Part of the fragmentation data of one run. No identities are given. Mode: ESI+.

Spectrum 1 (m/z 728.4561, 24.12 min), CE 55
58.056 (76); 68.068 (84); 115.862 (100); 155.992 (92); 162.076 (87); 280.803 (97)

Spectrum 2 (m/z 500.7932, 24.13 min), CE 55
52.019 (66); 98.472 (88); 120.739 (90); 123.736 (100); 349.286 (100)

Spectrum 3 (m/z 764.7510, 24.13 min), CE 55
53.367 (69); 59.426 (77); 63.503 (63); 145.628 (83); 198.624 (100); 545.242 (86)

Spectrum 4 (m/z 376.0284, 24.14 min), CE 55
53.653 (66); 55.338 (64); 60.048 (71); 97.522 (73); 155.486 (85); 206.893 (75); 328.442 (100)

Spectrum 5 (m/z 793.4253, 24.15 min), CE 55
57.621 (69); 69.173 (82); 83.418 (98); 129.731 (98); 150.635 (79); 170.462 (84); 193.562 (94); 194.045 (82); 203.293 (91); 338.478 (91); 351.572 (87); 484.153 (100); 492.540 (92)

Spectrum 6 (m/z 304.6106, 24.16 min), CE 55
52.227 (81); 59.570 (72); 62.750 (85); 78.693 (93); 98.159 (100); 129.495 (96); 220.813 (99); 240.756 (88)

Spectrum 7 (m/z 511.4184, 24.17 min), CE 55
78.312 (85); 84.186 (78); 121.755 (90); 265.473 (97); 378.327 (100); 414.620 (96); 430.627 (90); 509.866 (94)

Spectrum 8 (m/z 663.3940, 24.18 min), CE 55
69.728 (73); 83.790 (100); 120.577 (74); 127.558 (80); 161.974 (91); 201.633 (80); 435.453 (94)

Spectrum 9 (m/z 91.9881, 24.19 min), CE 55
55.101 (89); 58.327 (89); 64.236 (100); 67.598 (85); 69.045 (89); 78.043 (85); 80.252 (85)

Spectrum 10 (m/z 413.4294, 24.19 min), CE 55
52.384 (74); 54.120 (66); 66.905 (92); 77.525 (95); 141.106 (80); 164.664 (99); 233.060 (100)

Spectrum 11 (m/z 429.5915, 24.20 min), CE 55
50.807 (77); 81.007 (78); 91.243 (81); 108.672 (100); 108.806 (87); 117.988 (83); 403.392 (90)

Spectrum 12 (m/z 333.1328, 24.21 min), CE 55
61.178 (70); 107.460 (100); 122.100 (89); 132.839 (75); 142.165 (80)

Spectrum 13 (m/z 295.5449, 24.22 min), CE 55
76.232 (85); 76.471 (86); 78.010 (75); 94.195 (97); 99.934 (95); 101.275 (95); 105.823 (82); 138.177 (82); 156.523 (85); 181.610 (91); 218.438 (99); 232.398 (100)

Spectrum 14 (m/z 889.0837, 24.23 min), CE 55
100.988 (75); 118.069 (85); 118.957 (75); 125.011 (82); 156.035 (81); 232.253 (87); 282.187 (81); 838.346 (100)

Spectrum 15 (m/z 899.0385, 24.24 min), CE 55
90.001 (75); 269.159 (80); 287.330 (87); 466.778 (80); 616.759 (76); 686.583 (100)

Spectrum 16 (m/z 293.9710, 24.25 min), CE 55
50.895 (95); 52.839 (78); 55.895 (91); 102.524 (91); 120.614 (86); 185.650 (89); 199.578 (100); 243.619 (92)

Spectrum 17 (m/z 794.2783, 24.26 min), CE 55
76.184 (81); 78.738 (83); 295.306 (89); 630.480 (100)

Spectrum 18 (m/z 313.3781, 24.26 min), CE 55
53.928 (75); 61.081 (69); 96.062 (78); 189.854 (74); 210.979 (100); 303.808 (79)

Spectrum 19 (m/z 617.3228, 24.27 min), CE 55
52.418 (80); 65.942 (88); 69.733 (75); 81.431 (98); 87.073 (81); 116.243 (76); 134.460 (90); 249.506 (90); 313.450 (87); 531.785 (100)

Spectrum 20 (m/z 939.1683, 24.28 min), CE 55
68.132 (64); 74.588 (72); 80.250 (85); 84.326 (84); 85.982 (84); 127.787 (70); 175.520 (80); 243.368 (100); 778.960 (87)

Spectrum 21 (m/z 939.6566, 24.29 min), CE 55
253.751 (83); 278.124 (84); 286.132 (88); 309.723 (89); 341.348 (90); 389.757 (82); 447.432 (83); 452.116 (85); 505.909 (83); 541.010 (83); 558.662 (92); 568.363 (85); 626.587 (100); 646.886 (99); 666.295 (84); 793.056 (82); 796.392 (88); 878.019 (87)

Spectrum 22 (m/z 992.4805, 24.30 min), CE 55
177.020 (92); 258.263 (83); 268.872 (95); 324.902 (79); 455.449 (94); 715.734 (90); 905.537 (95); 932.140 (100)

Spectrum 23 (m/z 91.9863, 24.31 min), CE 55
50.013 (80); 52.987 (100); 56.023 (94); 66.215 (94); 78.781 (86); 81.503 (98); 86.162 (98)

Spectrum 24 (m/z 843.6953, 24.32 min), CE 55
119.846 (80); 229.170 (99); 341.288 (99); 395.391 (89); 422.999 (88); 598.507 (100); 801.910 (100)

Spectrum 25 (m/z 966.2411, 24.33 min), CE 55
89.929 (74); 147.988 (80); 174.008 (84); 340.899 (94); 437.863 (74); 700.891 (91); 754.443 (100); 944.841 (83)

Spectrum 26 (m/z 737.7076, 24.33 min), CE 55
136.146 (81); 232.843 (83); 233.941 (83); 281.752 (82); 388.924 (85); 402.021 (85); 557.872 (100)

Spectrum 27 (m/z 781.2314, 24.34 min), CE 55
86.015 (91); 174.030 (95); 193.912 (96); 251.755 (95); 667.160 (100)

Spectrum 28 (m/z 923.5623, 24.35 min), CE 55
65.035 (66); 119.120 (73); 154.001 (78); 252.786 (92); 357.371 (81); 458.914 (82); 554.967 (100); 888.914 (85)

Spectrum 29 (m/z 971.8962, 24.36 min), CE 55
141.129 (97); 163.563 (95); 189.185 (100); 330.637 (88); 370.643 (100); 503.668 (95)

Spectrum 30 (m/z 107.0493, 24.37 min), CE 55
104.409 (100)

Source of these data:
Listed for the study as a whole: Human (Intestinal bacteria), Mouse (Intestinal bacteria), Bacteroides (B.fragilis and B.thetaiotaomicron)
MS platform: Thermo Q-Exactive HF
Material: microbial cells
Method: Fmoc-derivatization-LC-HRMS
Time: 24 h
Treatment: 13C-labelled inulin tracer
Sample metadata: sample source: mouse feces
Data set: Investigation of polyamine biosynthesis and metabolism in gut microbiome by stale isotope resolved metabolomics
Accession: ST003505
